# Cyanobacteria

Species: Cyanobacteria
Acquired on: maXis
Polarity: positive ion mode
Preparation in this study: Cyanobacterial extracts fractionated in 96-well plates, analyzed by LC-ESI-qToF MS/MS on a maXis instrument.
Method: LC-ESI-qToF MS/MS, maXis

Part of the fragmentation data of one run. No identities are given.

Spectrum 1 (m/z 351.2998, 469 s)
105.9390 8
135.0524 6
148.0797 6
149.0933 16
150.0991 6
151.0466 6
179.1051 7
183.0360 6
195.0969 6
195.1303 7
195.9123 7
201.9301 6
208.1426 11
209.1476 11
221.1102 6
224.1274 7
229.2924 7
234.2156 8
235.0967 7
237.1473 11
248.1386 17
249.1447 100
250.1486 19
263.1659 7
282.9027 6
292.9080 7
333.2412 9
349.1816 8

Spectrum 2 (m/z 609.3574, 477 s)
278.1860 44
304.0199 39
322.1748 44
448.1734 34
461.2226 38
471.1313 35
471.4855 36
477.2405 44
482.2503 34
485.2268 34
487.2499 43
493.2604 39
495.2293 35
516.2507 35
531.2568 60
532.2453 42
537.2833 38
548.2372 35
549.2404 38
550.2485 100
551.2490 35
551.3190 39
553.2775 40
559.2291 43
578.2484 35
579.2436 35
606.3647 39
607.4410 36

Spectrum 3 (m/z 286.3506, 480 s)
125.1298 44
136.9185 35
137.1305 51
151.0443 53
181.1509 52
217.1122 35
219.1403 43
220.9316 34
222.9097 36
229.2140 36
243.1629 44
243.2287 100
243.2591 45
245.8578 39
260.9489 36
261.2430 74
262.2525 52
262.9298 42
270.2048 35
284.2939 34
284.3341 37

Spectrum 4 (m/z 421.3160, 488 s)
112.0448 75
121.9162 62
160.9483 63
184.0200 69
252.9574 94
265.2094 80
285.1834 62
288.9174 68
293.1634 82
296.1286 92
301.2327 77
307.2241 72
321.1431 69
325.2646 78
335.2503 72
342.8615 63
350.8857 60
353.2499 58
359.1997 85
372.0924 65
372.2460 63
372.8798 62
381.1687 65
387.3403 68
388.6849 68
397.2299 62
419.2614 100
419.3005 62

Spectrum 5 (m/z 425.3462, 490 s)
130.0850 48
153.0838 53
185.1424 44
220.9327 100
225.0364 45
227.0712 56
229.0427 56
249.1769 51
279.8120 64
288.7238 52
288.9253 53
293.1810 47
317.2539 49
325.2576 53
342.0152 74
348.2079 48
355.1941 49
364.9185 53
377.0117 49
380.1133 59
381.0140 46
382.8070 42
384.1945 52
398.3144 53
400.4741 51
407.1005 62
422.2434 64
423.2845 64

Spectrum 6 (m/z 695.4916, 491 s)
159.0757 57
188.0132 47
191.1728 43
226.9524 100
227.0983 51
236.9256 46
264.1255 48
349.2636 41
413.2556 41
420.8803 51
424.9018 47
476.1609 43
531.8273 57
539.3901 57
559.1484 56
561.7761 49
588.3718 48
604.7526 44
606.7756 44
626.7476 45
629.0565 46
636.2799 51
647.1645 47
673.1393 69
674.3843 46
675.5994 44
692.4682 79
693.4581 79

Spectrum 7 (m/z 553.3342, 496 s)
187.7948 57
226.0945 72
226.9468 59
263.1333 79
280.7849 66
288.9293 69
329.2112 72
345.1729 80
345.2062 79
371.8398 72
418.1366 66
419.1980 87
420.1779 67
439.4701 69
456.9335 71
483.9088 77
488.8818 62
489.8151 75
492.5409 66
493.1329 59
505.2630 67
512.2072 61
516.2192 59
539.4081 67
550.3576 93
550.6379 100
551.2964 62
551.3946 64

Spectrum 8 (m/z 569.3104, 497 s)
97.0274 59
158.9678 54
171.0654 47
201.0853 56
255.1270 52
317.1256 43
341.2419 53
362.9207 100
363.9147 46
366.8783 62
376.2461 47
418.8848 77
438.2934 69
455.1051 52
467.5481 48
494.8216 51
510.1093 46
512.4764 43
521.9766 46
532.3399 59
537.0062 49
546.3160 63
566.3520 53
567.4064 43

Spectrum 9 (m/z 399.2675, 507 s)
107.0873 63
190.9826 91
196.8886 82
198.9521 67
225.1228 68
251.1188 68
259.2413 65
266.1699 74
282.9029 82
283.1172 79
283.2627 77
288.8960 86
301.1501 100
327.8150 79
330.9030 61
341.1762 67
370.8615 68
382.8261 72
382.8611 61
384.2994 63
397.2542 61

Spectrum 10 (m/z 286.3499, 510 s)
95.0810 69
107.9665 88
119.0895 62
144.1109 75
149.0842 67
172.0563 82
243.2436 62
243.9456 67
261.8982 100
262.1946 74
264.8794 67
268.2947 57
284.2866 87
284.3362 100

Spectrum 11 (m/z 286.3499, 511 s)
111.1156 49
120.1013 79
174.1245 61
179.9766 59
184.0227 63
184.8876 56
205.1584 49
212.1176 66
216.9190 62
217.0826 49
220.9305 52
228.8887 69
240.9135 63
242.1426 100
243.2295 68
243.2960 58
260.8907 56
265.9099 51
268.2973 59
268.9008 58
269.2272 55
284.2897 73
284.3304 52

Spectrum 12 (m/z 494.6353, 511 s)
137.0627 46
149.0937 53
200.9499 42
220.9349 44
226.9462 34
231.0922 42
242.2882 40
259.1769 38
264.1377 39
267.1934 47
270.3162 46
283.1671 51
288.9208 100
305.9034 42
307.0357 51
323.2544 48
346.8530 56
351.1173 40
362.9056 44
386.2365 47
398.3692 47
409.2629 41
423.8649 41
430.9085 40
451.3259 41
480.3509 41
484.5123 58
486.7753 45

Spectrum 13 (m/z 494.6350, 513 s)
135.0616 52
139.1090 54
155.0300 56
210.1079 57
216.9271 58
220.9319 100
226.9483 76
232.1247 54
288.9215 90
302.2179 54
313.2814 51
319.1632 62
350.1483 57
357.1469 46
360.8952 56
362.9245 47
368.0151 47
381.2891 53
404.3897 49
407.3727 51
425.1564 73
433.9337 48
444.8131 49
456.3074 54
464.2233 60
485.3317 51
485.8229 47
492.5529 98

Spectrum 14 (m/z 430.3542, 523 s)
128.9549 98
171.0815 98
187.0212 78
223.1061 91
236.1359 89
274.0628 93
295.1884 87
301.2128 87
302.2119 93
314.1812 98
318.1760 74
357.3022 89
389.3297 98
390.3003 89
391.1815 80
427.2695 80
427.3044 67
428.3189 72
428.3660 100

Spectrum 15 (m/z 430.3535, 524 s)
109.1005 45
135.0455 34
163.0584 46
167.1010 33
190.0870 37
205.1214 35
223.8048 39
226.9520 66
287.0620 36
290.6813 52
297.0714 38
301.2220 35
305.2287 40
310.2350 41
311.2805 37
313.2040 35
331.2071 48
335.8484 40
352.1812 36
359.2414 35
368.1796 39
381.2039 32
409.3356 37
426.1792 35
427.2480 32
427.3303 100
428.3056 42
428.3484 50

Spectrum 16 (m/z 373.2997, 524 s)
143.9722 32
157.1111 37
173.1255 37
174.9897 34
204.0681 42
216.1512 39
222.1436 33
231.0013 34
266.9951 31
289.1538 100
290.1556 41
295.1794 33
313.1689 41
313.2006 65
330.2480 42
330.9282 32
331.2519 41
335.2177 31
335.2985 35
337.3381 35
350.2343 32
355.0628 34
371.1609 84
371.2371 30
371.2907 44

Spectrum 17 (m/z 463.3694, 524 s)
122.0570 73
142.9377 69
187.0399 82
197.0197 78
199.9469 76
219.0989 67
226.9569 64
235.1181 91
244.9753 73
252.1826 65
260.9583 76
265.9718 71
279.1927 71
295.1980 76
313.2006 71
322.2570 89
331.2179 84
341.7608 89
350.1821 69
399.1642 73
404.4540 100
432.2090 45
443.1612 84
443.3246 84
461.1670 71
461.3594 64
463.3653 64

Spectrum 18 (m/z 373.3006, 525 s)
114.9365 36
142.0157 35
152.0483 38
156.9112 35
174.1032 35
174.9866 35
204.1274 45
205.1352 47
213.1417 38
222.1490 45
257.9317 36
258.1970 36
289.1543 85
290.1584 54
305.6732 41
305.9064 38
313.2069 100
313.7038 57
313.7567 47
315.1577 49
331.2078 42
331.2426 50
334.2157 42
335.2882 72
341.3076 44
364.2408 46
371.1592 45
371.2133 41

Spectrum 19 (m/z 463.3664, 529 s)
135.0506 79
155.1441 74
167.0393 89
167.9176 63
171.0343 63
177.0757 79
211.9874 84
233.1296 70
280.1746 100
313.1971 46
322.2071 79
333.9546 63
343.7468 91
346.1123 63
386.2877 74
393.3131 65
409.6820 70
423.1298 58
423.9758 72
442.1800 84
443.1738 68
461.3680 79

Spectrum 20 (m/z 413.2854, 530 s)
119.1111 30
155.0846 32
188.0320 28
226.9509 32
281.0281 27
285.2240 30
301.2061 70
302.2009 35
305.1418 30
308.1354 27
313.1725 45
315.2115 32
332.2511 34
334.3148 34
338.2453 28
339.2636 30
360.0265 31
360.2418 39
361.1678 33
369.7202 28
371.1731 68
372.2502 29
373.1800 42
373.2372 76
386.2212 28
405.8762 28
411.3098 32
413.2839 100

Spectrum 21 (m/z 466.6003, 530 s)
130.0758 90
137.0605 79
194.0033 75
239.1481 98
246.7885 73
257.2551 98
275.0251 69
302.2177 46
313.2923 81
386.1899 92
395.2614 71
399.1842 77
404.3300 67
407.2486 67
427.3222 100
435.6604 87
442.1563 71
464.2979 67
464.3341 81

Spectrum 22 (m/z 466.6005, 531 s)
160.1566 52
174.9371 46
204.0028 50
227.0979 43
235.1304 62
242.2932 54
244.9194 49
265.2162 56
269.1164 50
285.2341 52
295.2015 56
343.0830 60
353.3101 57
357.1436 51
357.2301 60
365.2756 48
368.3210 54
373.6646 46
406.1450 45
409.1546 52
422.2647 57
441.1568 45
447.1657 40
447.2219 43
460.1719 46
461.1629 51
464.0780 57
464.3244 100

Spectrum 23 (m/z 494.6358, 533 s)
222.9032 84
223.0578 67
226.9467 93
248.1468 65
258.1844 74
262.2616 70
262.9131 61
270.3136 100
271.3209 61
283.9075 70
288.1991 93
288.9237 79
291.1493 72
318.1611 74
320.6544 61
378.2636 63
407.2519 68
415.1780 70
427.9841 77
442.1932 63
490.0384 61
492.5660 53

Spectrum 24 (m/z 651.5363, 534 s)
167.0413 52
181.0457 64
219.0480 73
251.0863 52
252.0680 61
263.1190 53
274.0909 65
312.1755 52
330.8837 55
335.2166 53
363.2155 64
367.3120 57
375.2421 61
407.2524 57
424.2325 53
495.3738 55
499.1594 53
512.8715 69
517.1387 60
574.4236 53
607.4156 90
615.3025 55
621.3796 55
624.8721 58
641.7549 58
648.4186 95
648.5893 68
649.4142 100

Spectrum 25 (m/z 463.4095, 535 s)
113.0982 100
158.9619 75
168.9320 100
177.1307 81
206.0738 71
264.9721 81
270.3149 88
273.9229 79
289.1115 92
303.7483 77
332.2100 83
358.9159 67
373.1632 81
391.2266 71
460.7980 100

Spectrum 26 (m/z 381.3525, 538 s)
107.9664 58
123.0727 42
155.1045 41
167.0291 53
175.9573 44
190.8974 44
220.8730 47
240.0909 47
252.0121 44
253.1856 43
255.1718 56
259.1003 59
264.9408 39
273.0321 52
283.2378 55
295.1941 65
296.1987 49
301.2181 100
305.2184 40
313.1991 78
331.2097 97
333.2749 43
343.1310 41
345.6572 41
361.2436 42
369.2498 39
378.3418 42
378.7716 45

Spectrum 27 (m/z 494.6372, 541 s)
121.0390 32
128.1492 36
181.1241 36
194.9165 31
210.1297 28
226.9534 33
257.0702 28
257.2457 41
270.3146 33
287.0185 32
288.9235 36
350.8755 29
360.2156 31
381.2986 100
386.8123 28
390.3352 32
391.2165 29
393.2266 28
398.6956 28
408.2375 32
423.3678 27
424.9008 36
425.1818 45
455.1224 32
467.2864 31
477.2423 29
490.5347 27
492.5488 29

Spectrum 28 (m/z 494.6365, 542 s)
88.9009 47
135.0548 36
146.1268 40
158.9598 46
172.1081 38
184.8848 36
210.1165 36
214.0116 36
226.9569 91
237.2220 34
242.2757 42
256.2694 50
288.9217 66
302.1486 35
340.2279 41
357.1505 34
378.8330 41
381.3003 100
383.2134 44
396.1555 36
431.2017 34
432.1237 36
450.3115 41
451.1904 34
454.3452 44
455.1295 56
472.2546 38
473.2685 36

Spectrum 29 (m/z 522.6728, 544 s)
113.1259 38
185.8819 31
236.1412 30
270.3089 45
282.9560 34
283.1703 48
331.1813 31
341.2307 34
358.7319 41
389.8509 30
423.3484 42
425.2219 30
428.4495 42
451.6978 28
458.9894 34
478.2112 32
481.2145 38
495.2376 32
503.3265 29
520.3023 27
520.4452 29
520.5838 100

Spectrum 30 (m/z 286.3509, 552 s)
85.0204 29
90.9732 36
111.1133 43
120.9029 55
174.9103 31
182.0783 34
182.9037 36
201.1894 45
220.9314 34
226.2224 46
228.1302 33
242.9884 29
244.1469 35
244.8845 33
260.0102 31
260.1289 36
268.2970 31
269.2953 34
284.2938 100
